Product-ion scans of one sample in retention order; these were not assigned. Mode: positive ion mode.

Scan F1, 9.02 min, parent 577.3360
m_z: [132.9850,136.1063,158.9601,168.9343,170.9315,186.9416,188.9485,201.0511,211.0816,222.9482,224.9450,240.9586,241.9533,242.9550,243.9391,243.9623,409.1470,469.3480,530.4038,538.4373,575.3810,575.4220]
I: [14,14,24,38,27,26,15,16,14,33,21,100,18,38,14,15,50,14,15,15,22,14]

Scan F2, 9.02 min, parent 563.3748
m_z: [95.0832,114.0975,157.1023,158.9622,167.1185,180.9639,199.0888,217.2007,228.9237,361.2043,369.1992,382.2346,405.9025,473.2714,521.3857,549.3965,560.3013,560.3766,561.3052,561.3889,561.8618,563.3702]
I: [16,14,20,53,22,14,20,16,15,17,20,22,15,15,29,15,18,15,15,25,16,100]

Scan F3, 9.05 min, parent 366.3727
m_z: [97.0985,111.0943,128.1028,137.1391,178.0731,185.1051,190.1569,196.1704,203.1533,213.1454,224.1485,237.1602,244.1535,269.1704,271.2119,284.3068,293.1913,317.2062,322.1955,324.3355,338.1835,345.1107]
I: [56,100,77,67,56,52,59,64,67,56,75,79,56,74,69,80,48,49,62,89,54,48]

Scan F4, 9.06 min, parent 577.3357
m_z: [132.0366,168.9395,170.9347,186.9490,188.9572,196.9480,205.9403,222.9466,240.9584,241.9589,241.9972,242.9570,255.8694,326.8103,379.2291,409.1466,410.1517,411.1389,411.1809,537.3975,575.4084,577.3329]
I: [12,38,17,16,15,13,8,19,100,17,9,63,10,9,9,31,20,20,11,13,16,23]

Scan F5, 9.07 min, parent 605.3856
m_z: [129.9840,167.0852,209.2179,239.0339,251.0500,363.2957,380.1405,433.1599,434.4325,448.2850,496.1393,497.2083,516.3077,537.3952,538.3982,539.3895,540.4390,560.6693,562.3907,565.4308,603.3989,603.4104]
I: [8,9,8,7,8,8,8,8,9,7,10,9,8,100,34,17,8,9,8,8,7,7]

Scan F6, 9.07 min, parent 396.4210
m_z: [51.9722,160.1229,185.1243,190.0419,200.1970,201.9016,209.1114,231.1880,245.2092,254.1849,258.1637,263.1443,274.2065,277.1674,284.2943,294.2252,308.1409,316.2680,318.1609,340.3546,354.2031,394.3011]
I: [65,54,56,72,72,97,66,71,65,65,63,82,63,60,100,71,62,60,96,66,54,72]

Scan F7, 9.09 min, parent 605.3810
m_z: [140.0778,150.0926,158.9638,169.1239,200.1465,221.0903,299.0485,354.1584,367.1681,375.2284,447.2492,481.3163,534.2252,537.3922,537.4548,538.3943,539.3996,540.3889,541.3794,563.4395,602.4399,603.4103]
I: [8,7,10,7,7,8,7,7,7,7,9,9,9,100,8,48,19,11,7,9,7,20]

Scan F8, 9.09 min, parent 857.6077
m_z: [182.1817,198.1355,234.1177,243.1314,243.9394,271.1730,314.2080,345.1742,352.2171,429.2050,512.3539,537.3804,581.1656,590.9951,592.4039,597.8760,663.4926,702.4105,755.4931,756.5017,757.5078,814.5822]
I: [14,20,14,14,15,14,16,15,21,15,14,19,14,16,23,18,15,15,100,81,40,16]

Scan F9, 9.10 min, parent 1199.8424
m_z: [219.1779,369.2113,451.7686,537.3940,537.4943,538.3955,539.3965,558.1887,685.4348,686.4407,729.8124]
I: [6,5,4,100,4,38,14,4,20,22,4]

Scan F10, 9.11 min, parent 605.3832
m_z: [94.0663,101.0608,123.1198,150.0803,161.1016,194.9266,239.0986,249.1866,296.1573,311.1740,335.3898,353.1663,359.7649,400.9857,405.7827,439.2081,454.8364,537.3938,538.0546,538.3953,539.3928,602.4787]
I: [13,10,12,11,9,10,11,11,9,10,13,12,9,10,9,12,9,100,10,59,22,10]

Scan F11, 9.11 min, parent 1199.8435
m_z: [537.3922,538.3948,539.3986,564.2252,685.4302,686.4346,687.4083]
I: [100,34,9,4,14,9,7]

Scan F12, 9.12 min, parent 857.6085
m_z: [143.0175,211.1194,243.1343,329.2111,339.2756,347.2368,371.3635,386.0697,448.5000,616.7690,621.3845,669.6020,701.4136,717.4230,727.8562,755.5033,756.5007,758.4341,758.5316,813.5797,828.5665,855.5840]
I: [14,15,16,17,26,14,14,12,13,14,12,13,14,12,17,100,66,15,24,13,16,18]

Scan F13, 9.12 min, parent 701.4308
m_z: [90.9791,126.0120,132.0824,158.0919,185.1087,198.1802,226.9525,228.1425,229.1545,246.1545,355.1515,425.8057,497.2778,517.2987,534.3032,537.3964,538.4009,698.4999,698.9814,699.4732,699.9174,701.4321]
I: [31,28,28,22,33,22,36,21,27,25,24,29,22,22,22,53,24,35,23,24,25,100]

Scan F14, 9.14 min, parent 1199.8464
m_z: [537.2397,537.3922,538.3957,539.3943,540.3995,685.4344,686.4427]
I: [5,100,29,14,5,25,13]

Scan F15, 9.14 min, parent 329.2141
m_z: [90.9183,94.9048,102.9151,116.9297,136.9373,146.9436,151.1844,162.9167,162.9356,164.9295,165.0446,171.0290,178.9323,180.9449,182.9407,186.9431,190.9691,216.9796,222.0885,230.9945,234.9546,240.2681]
I: [30,28,44,64,46,32,27,27,63,47,27,37,38,100,78,27,54,29,30,34,34,39]

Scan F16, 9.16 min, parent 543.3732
m_z: [51.0636,110.1336,116.9283,136.9343,157.0151,162.9352,164.9285,180.9461,186.8833,202.9631,218.9999,230.9977,233.0105,234.9568,277.2106,329.1142,330.1073,332.0991,439.1247,539.3990,540.3884,541.3950]
I: [28,29,36,31,35,71,62,61,28,44,34,32,54,30,31,100,47,29,34,37,57,40]

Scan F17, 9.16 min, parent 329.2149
m_z: [101.9041,116.9290,128.0984,134.9419,144.9340,154.9837,158.9715,159.0041,162.9373,164.9311,166.0552,167.0107,180.9463,182.9383,183.0720,184.9403,210.9676,216.9848,220.9776,231.0006,241.1063,273.0378]
I: [27,65,23,55,29,25,24,24,80,97,24,28,100,25,24,25,36,38,49,41,34,25]

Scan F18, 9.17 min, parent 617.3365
m_z: [108.9233,164.9340,168.9378,180.9457,186.9465,216.9832,219.0024,220.9943,222.9556,230.9975,236.9706,240.9571,242.9584,329.1071,331.1267,339.0850,403.1432,409.1472,411.1423,577.3300,578.3315,579.3263]
I: [16,15,13,13,29,31,14,22,15,22,13,100,55,28,18,12,17,29,24,50,32,29]

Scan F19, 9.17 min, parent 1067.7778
m_z: [135.1098,143.0156,169.1914,209.1460,314.1808,331.0373,347.2220,451.2483,500.1152,515.5483,531.4179,537.3893,538.3862,539.4048,551.3706,551.4160,551.8818,553.3687,554.3737,555.3682,675.3724,1065.7330]
I: [12,25,11,11,16,12,11,10,13,10,10,49,15,14,11,19,12,100,44,17,10,10]

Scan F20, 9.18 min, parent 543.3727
m_z: [73.0172,116.9267,144.9413,162.9355,162.9790,164.9288,164.9644,180.9443,181.0485,208.9750,213.9485,218.1436,220.9926,222.9743,231.9981,233.0145,234.9583,247.0299,252.9719,331.1056,540.4003,541.3928]
I: [35,40,31,50,28,57,37,100,50,32,40,31,35,55,30,32,38,33,32,47,59,41]

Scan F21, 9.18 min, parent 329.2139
m_z: [100.9708,102.9110,116.9299,118.9230,128.9830,134.9410,136.9356,144.9358,146.9364,148.9341,160.9223,162.9331,164.9315,172.9984,180.9440,181.0525,182.9434,194.9256,202.9710,218.9791,222.9853,273.0420]
I: [18,18,42,41,20,40,27,23,28,28,36,61,51,19,100,40,27,22,22,25,26,18]

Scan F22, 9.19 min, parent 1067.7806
m_z: [95.0852,119.0094,159.0242,159.0995,167.1779,263.2005,268.0617,313.1784,315.1859,332.9013,531.4092,537.3955,538.3941,551.4083,552.3955,553.3676,553.4921,554.3719,554.8784,555.3621,555.3962,556.3720]
I: [9,10,9,12,9,13,10,27,10,9,10,48,34,21,12,100,18,45,10,13,14,17]

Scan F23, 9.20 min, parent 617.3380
m_z: [107.9038,146.9430,159.9367,162.9318,164.9506,182.9454,208.9832,223.0037,230.9973,240.9585,242.9571,273.0481,289.0808,303.0959,329.1125,403.1424,409.1472,411.1506,577.3344,578.3494,579.3262,615.5293]
I: [12,15,19,22,16,16,16,13,16,100,25,16,15,14,21,14,35,16,21,12,23,13]

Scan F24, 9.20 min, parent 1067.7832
m_z: [165.1230,174.9479,235.2367,309.0152,313.1768,314.1822,315.1718,329.2076,404.1607,408.7471,537.3942,539.4033,540.3149,551.3791,551.4128,551.8705,552.8515,553.3737,554.3820,555.3810,556.3514,556.3825]
I: [8,8,8,8,52,8,8,8,12,9,41,12,8,16,24,8,8,100,36,35,9,10]

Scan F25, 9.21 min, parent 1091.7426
m_z: [158.9741,161.0234,165.1588,240.9568,242.9606,293.2532,353.9150,409.1418,410.1451,411.1369,412.1538,482.0546,528.8427,537.3969,538.4020,575.4222,577.3326,578.3353,579.3340,579.8805,580.3337,581.3369]
I: [7,6,6,22,18,6,6,39,11,11,10,6,7,9,7,8,100,45,52,6,37,10]

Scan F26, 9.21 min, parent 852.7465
m_z: [97.0654,107.9659,111.0840,115.0256,143.0168,161.0276,194.0746,210.9779,217.1571,303.3039,321.3163,329.2206,331.1895,335.1931,336.1668,340.2810,387.0560,565.3687,583.9952,723.4869,755.4950,808.0029]
I: [19,25,22,24,100,46,24,21,21,28,24,64,20,22,21,21,19,22,23,19,55,30]

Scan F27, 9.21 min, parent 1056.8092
m_z: [537.3943,538.3977,539.3950,540.3962]
I: [100,96,48,13]

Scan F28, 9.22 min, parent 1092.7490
m_z: [121.9346,130.1498,168.9377,220.8743,240.9590,242.9600,348.2317,406.2601,409.1474,410.1427,411.1413,538.4109,574.2008,577.3320,578.3350,578.6542,578.9032,579.3304,579.4101,579.4504,580.3324,581.3373]
I: [5,5,9,5,32,18,5,5,37,6,26,5,5,100,48,6,5,78,5,6,28,6]

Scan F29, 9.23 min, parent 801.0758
m_z: [46.9404,182.9488,219.0000,219.9967,222.9884,289.0894,331.1184,401.3328,405.1375,459.2814,509.1563,537.3909,543.3756,543.8743,544.3712,544.8841,545.3643,747.3865,749.3669,751.3523,752.3545,799.5493]
I: [26,24,38,24,26,26,28,24,25,45,45,39,57,80,100,46,41,24,62,41,30,27]

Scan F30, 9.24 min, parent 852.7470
m_z: [118.9183,119.0117,134.9919,143.0156,161.0259,222.9973,225.2141,242.2575,248.9260,274.1671,316.7746,330.2170,337.1163,370.1297,557.0562,755.4874,756.5119,807.9909,808.0075,808.0242,808.9956,809.4175]
I: [27,25,27,100,27,29,30,30,29,24,32,32,30,27,34,37,25,35,63,35,26,30]

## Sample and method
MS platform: maXis
This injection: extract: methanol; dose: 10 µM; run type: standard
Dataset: NIH Pharmacologically Active Library
